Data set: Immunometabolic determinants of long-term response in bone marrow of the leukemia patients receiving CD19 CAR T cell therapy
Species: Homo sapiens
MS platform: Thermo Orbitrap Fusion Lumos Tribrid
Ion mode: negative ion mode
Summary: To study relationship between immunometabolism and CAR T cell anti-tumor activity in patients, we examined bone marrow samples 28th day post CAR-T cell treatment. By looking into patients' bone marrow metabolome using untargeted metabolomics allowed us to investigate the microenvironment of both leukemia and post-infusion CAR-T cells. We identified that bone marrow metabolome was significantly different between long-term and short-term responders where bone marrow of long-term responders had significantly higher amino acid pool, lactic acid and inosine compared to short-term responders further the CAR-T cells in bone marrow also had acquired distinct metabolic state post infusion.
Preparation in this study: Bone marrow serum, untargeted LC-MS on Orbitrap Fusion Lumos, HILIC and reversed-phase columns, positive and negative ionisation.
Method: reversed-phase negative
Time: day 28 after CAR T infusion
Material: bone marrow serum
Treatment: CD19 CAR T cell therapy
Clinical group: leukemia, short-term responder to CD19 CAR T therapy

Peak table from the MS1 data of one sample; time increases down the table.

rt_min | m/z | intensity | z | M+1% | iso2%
9.98 | 313.239 | 5.4e5 | - | - | -
9.98 | 391.020 | 2.4e5 | - | - | -
9.99 | 502.865 | 1.2e6 | - | - | -
9.99 | 687.246 | 6.5e5 | 1 | 63 | -
9.99 | 610.246 | 6.1e5 | - | - | -
9.99 | 1031.633 | 3.2e5 | - | - | -
9.99 | 573.037 | 2.7e5 | - | - | -
10.00 | 606.303 | 9.3e5 | 1 | 29 | -
10.00 | 419.302 | 8.8e5 | - | - | -
10.00 | 528.286 | 6.9e5 | - | - | -
10.00 | 686.246 | 6.1e5 | - | - | -
10.00 | 464.278 | 4.4e5 | - | - | -
10.00 | 880.605 | 4.3e5 | - | - | -
10.00 | 591.028 | 3.4e5 | - | - | -
10.00 | 173.926 | 3.0e5 | - | - | -
10.01 | 297.244 | 7.5e5 | - | - | -
10.01 | 253.217 | 2.9e5 | - | - | -
10.01 | 778.558 | 2.7e5 | - | - | -
10.01 | 364.986 | 2.6e5 | - | - | -
10.01 | 579.008 | 2.4e5 | - | - | -
10.02 | 878.592 | 8.1e5 | - | - | -
10.02 | 192.989 | 2.7e5 | - | - | -
10.02 | 197.003 | 2.4e5 | - | - | -
10.02 | 504.993 | 2.3e5 | - | - | -
10.03 | 743.543 | 9.8e5 | - | - | -
10.03 | 857.610 | 6.5e5 | - | - | -
10.03 | 894.548 | 4.1e5 | - | - | -
10.03 | 839.600 | 3.7e5 | - | - | -
10.03 | 508.341 | 3.5e5 | - | - | -
10.03 | 567.008 | 3.0e5 | - | - | -
10.03 | 875.494 | 2.9e5 | - | - | -
10.03 | 774.585 | 2.7e5 | - | - | -
10.03 | 607.021 | 2.6e5 | - | - | -
10.03 | 186.999 | 2.5e5 | - | - | -
10.05 | 452.279 | 1.1e6 | - | - | -
10.05 | 767.543 | 5.3e5 | - | - | -
10.05 | 952.494 | 4.8e5 | - | - | -
10.05 | 879.595 | 4.5e5 | - | - | -
10.05 | 975.491 | 4.4e5 | 1 | 62 | -
10.05 | 251.096 | 3.6e5 | - | - | -
10.05 | 128.997 | 2.5e5 | - | - | -
10.05 | 410.990 | 2.3e5 | - | - | -
10.06 | 340.859 | 7.1e5 | - | - | -
10.06 | 812.581 | 6.7e5 | - | - | -
10.06 | 393.836 | 3.7e5 | - | - | -
10.06 | 810.566 | 3.7e5 | - | - | -
10.06 | 876.576 | 2.7e5 | - | - | -
10.06 | 129.056 | 2.3e5 | - | - | -
10.07 | 194.924 | 4.5e5 | - | - | -
10.07 | 104.929 | 3.3e5 | - | - | -
10.07 | 325.239 | 3.1e5 | - | - | -
10.08 | 974.492 | 2.4e5 | - | - | -
10.08 | 328.986 | 2.1e5 | - | - | -
10.09 | 146.923 | 9.7e5 | - | - | -
10.09 | 102.934 | 7.2e5 | - | - | -
10.09 | 619.021 | 2.8e5 | - | - | -
10.09 | 524.999 | 2.5e5 | - | - | -
10.10 | 768.554 | 4.2e5 | - | - | -
10.10 | 712.262 | 3.4e5 | - | - | -
10.10 | 495.046 | 3.0e5 | - | - | -
10.10 | 953.499 | 2.9e5 | - | - | -
10.10 | 245.004 | 2.8e5 | - | - | -
10.10 | 661.031 | 2.5e5 | - | - | -
10.10 | 346.832 | 2.3e5 | - | - | -
10.10 | 194.988 | 2.2e5 | - | - | -
10.11 | 632.319 | 3.6e5 | - | - | -
10.11 | 713.262 | 3.5e5 | - | - | -
10.11 | 816.532 | 3.3e5 | - | - | -
10.11 | 554.302 | 3.0e5 | - | - | -
10.11 | 605.025 | 2.4e5 | - | - | -
10.12 | 285.126 | 4.1e5 | - | - | -
10.12 | 526.996 | 2.5e5 | - | - | -
10.13 | 770.570 | 4.2e5 | - | - | -
10.13 | 675.046 | 2.5e5 | - | - | -
10.13 | 205.009 | 2.4e5 | - | - | -
10.13 | 206.988 | 2.4e5 | - | - | -
10.14 | 759.243 | 4.1e5 | - | - | -
10.14 | 1345.892 | 3.7e5 | - | - | -
10.14 | 216.990 | 2.5e5 | - | - | -
10.14 | 421.030 | 2.4e5 | - | - | -
10.15 | 660.262 | 1.3e6 | 1 | 43 | -
10.15 | 1131.663 | 1.0e6 | 1 | 73 | -
10.15 | 691.255 | 6.0e5 | - | - | -
10.15 | 465.055 | 3.0e5 | - | - | -
10.15 | 188.998 | 2.8e5 | - | - | -
10.15 | 514.996 | 2.5e5 | - | - | -
10.16 | 303.233 | 4.9e5 | - | - | -
10.16 | 366.983 | 2.9e5 | - | - | -
10.16 | 575.034 | 2.5e5 | - | - | -
10.17 | 339.254 | 3.4e5 | - | - | -
10.17 | 617.025 | 2.1e5 | - | - | -
10.18 | 777.549 | 5.1e5 | 1 | 50 | -
10.18 | 633.037 | 2.8e5 | - | - | -
10.19 | 190.994 | 2.1e5 | - | - | -
10.20 | 856.605 | 1.3e6 | - | - | -
10.20 | 555.202 | 7.1e5 | - | - | -
10.20 | 520.266 | 6.3e5 | - | - | -
10.20 | 614.347 | 3.4e5 | - | - | -
10.20 | 293.179 | 3.2e5 | - | - | -
10.20 | 346.832 | 2.9e5 | - | - | -
10.20 | 581.005 | 2.7e5 | - | - | -
10.20 | 277.010 | 2.5e5 | - | - | -
10.20 | 774.529 | 2.1e5 | - | - | -
10.21 | 557.005 | 2.7e5 | - | - | -
10.21 | 547.002 | 2.4e5 | - | - | -
10.21 | 974.491 | 2.3e5 | - | - | -
10.22 | 824.546 | 6.8e5 | - | - | -
10.22 | 816.576 | 4.8e5 | - | - | -
10.22 | 627.028 | 3.2e5 | - | - | -
10.22 | 793.535 | 2.7e5 | - | - | -
10.22 | 976.495 | 2.5e5 | - | - | -
10.22 | 465.037 | 2.2e5 | - | - | -
10.23 | 567.008 | 3.1e5 | - | - | -
10.23 | 116.921 | 2.8e5 | - | - | -
10.23 | 345.834 | 2.6e5 | - | - | -
10.23 | 103.931 | 2.5e5 | - | - | -
10.24 | 246.981 | 3.1e5 | - | - | -
10.24 | 844.569 | 2.7e5 | - | - | -
10.24 | 424.987 | 2.1e5 | - | - | -
10.25 | 178.298 | 5.9e5 | - | - | -
10.25 | 502.294 | 4.5e5 | - | - | -
10.25 | 307.019 | 2.5e5 | - | - | -
10.25 | 571.021 | 2.4e5 | - | - | -
10.26 | 192.989 | 3.0e5 | - | - | -
10.27 | 1321.893 | 5.0e5 | 1 | 63 | 49
10.27 | 735.243 | 4.8e5 | - | - | -
10.27 | 816.185 | 3.9e5 | - | - | -
10.28 | 489.359 | 1.1e6 | - | - | -
10.28 | 734.244 | 3.4e5 | - | - | -
10.28 | 815.186 | 3.4e5 | - | - | -
10.28 | 668.256 | 3.1e5 | - | - | -
10.28 | 664.257 | 3.1e5 | - | - | -
10.28 | 164.997 | 2.3e5 | - | - | -
10.29 | 279.233 | 1.0e6 | - | - | -
10.29 | 178.296 | 6.1e5 | - | - | -
10.29 | 505.258 | 3.4e5 | - | - | -
10.30 | 607.022 | 3.7e5 | - | - | -
10.30 | 595.022 | 3.6e5 | - | - | -
10.30 | 666.257 | 2.9e5 | - | - | -
10.30 | 591.028 | 2.9e5 | - | - | -
10.30 | 443.033 | 2.9e5 | - | - | -
10.30 | 1345.894 | 2.6e5 | - | - | -
10.30 | 417.037 | 2.6e5 | - | - | -
10.30 | 400.987 | 2.6e5 | - | - | -
10.30 | 559.002 | 2.5e5 | - | - | -
10.30 | 492.993 | 2.5e5 | - | - | -
10.30 | 341.022 | 2.4e5 | - | - | -
10.30 | 273.134 | 2.3e5 | - | - | -
10.30 | 154.993 | 2.2e5 | - | - | -
10.30 | 647.053 | 2.2e5 | - | - | -
10.31 | 466.294 | 9.1e5 | - | - | -
10.31 | 667.255 | 7.9e5 | - | - | -
10.31 | 312.172 | 4.0e5 | - | - | -
10.31 | 571.040 | 2.8e5 | - | - | -
10.31 | 607.234 | 2.6e5 | - | - | -
10.31 | 223.020 | 2.3e5 | - | - | -
10.32 | 643.041 | 3.3e5 | - | - | -
10.35 | 997.627 | 7.9e5 | 1 | 55 | -
10.35 | 581.218 | 7.4e5 | - | - | -
10.35 | 546.282 | 6.7e5 | - | - | -
10.35 | 554.326 | 4.9e5 | - | - | -
10.35 | 364.986 | 2.4e5 | - | - | -
10.35 | 129.056 | 2.1e5 | - | - | -
10.36 | 173.003 | 2.0e5 | - | - | -
10.37 | 573.037 | 2.2e5 | - | - | -
10.38 | 617.025 | 2.6e5 | - | - | -
10.38 | 412.987 | 2.5e5 | - | - | -
10.38 | 423.027 | 2.2e5 | - | - | -
10.39 | 178.299 | 4.7e5 | - | - | -
10.40 | 346.832 | 3.5e5 | - | - | -
10.40 | 197.003 | 2.6e5 | - | - | -
10.40 | 458.990 | 2.5e5 | - | - | -
10.41 | 425.328 | 3.2e5 | - | - | -
10.41 | 461.328 | 3.2e5 | - | - | -
10.41 | 535.002 | 2.9e5 | - | - | -
10.41 | 599.035 | 2.8e5 | - | - | -
10.41 | 277.010 | 2.5e5 | - | - | -
10.41 | 422.990 | 2.4e5 | - | - | -
10.41 | 749.574 | 2.2e5 | - | - | -
10.41 | 540.331 | 2.2e5 | - | - | -
10.41 | 567.008 | 2.2e5 | - | - | -
10.41 | 330.982 | 2.1e5 | - | - | -
10.41 | 164.997 | 2.1e5 | - | - | -
10.41 | 557.005 | 2.1e5 | - | - | -
10.42 | 192.929 | 1.2e6 | - | - | -
10.42 | 307.019 | 3.2e5 | - | - | -
10.42 | 583.002 | 3.0e5 | - | - | -
10.42 | 745.556 | 2.7e5 | - | - | -
10.42 | 621.038 | 2.5e5 | - | - | -
10.42 | 581.005 | 2.4e5 | - | - | -
10.42 | 976.496 | 2.4e5 | - | - | -
10.42 | 844.569 | 2.2e5 | - | - | -
10.42 | 233.004 | 2.2e5 | - | - | -
10.43 | 481.354 | 7.1e5 | - | - | -
10.43 | 825.549 | 3.7e5 | - | - | -
10.46 | 325.184 | 2.2e5 | - | - | -
10.46 | 149.937 | 1.3e6 | - | - | -
10.46 | 975.491 | 3.5e5 | - | - | -
10.46 | 558.333 | 3.4e5 | - | - | -
10.46 | 717.293 | 3.2e5 | - | - | -
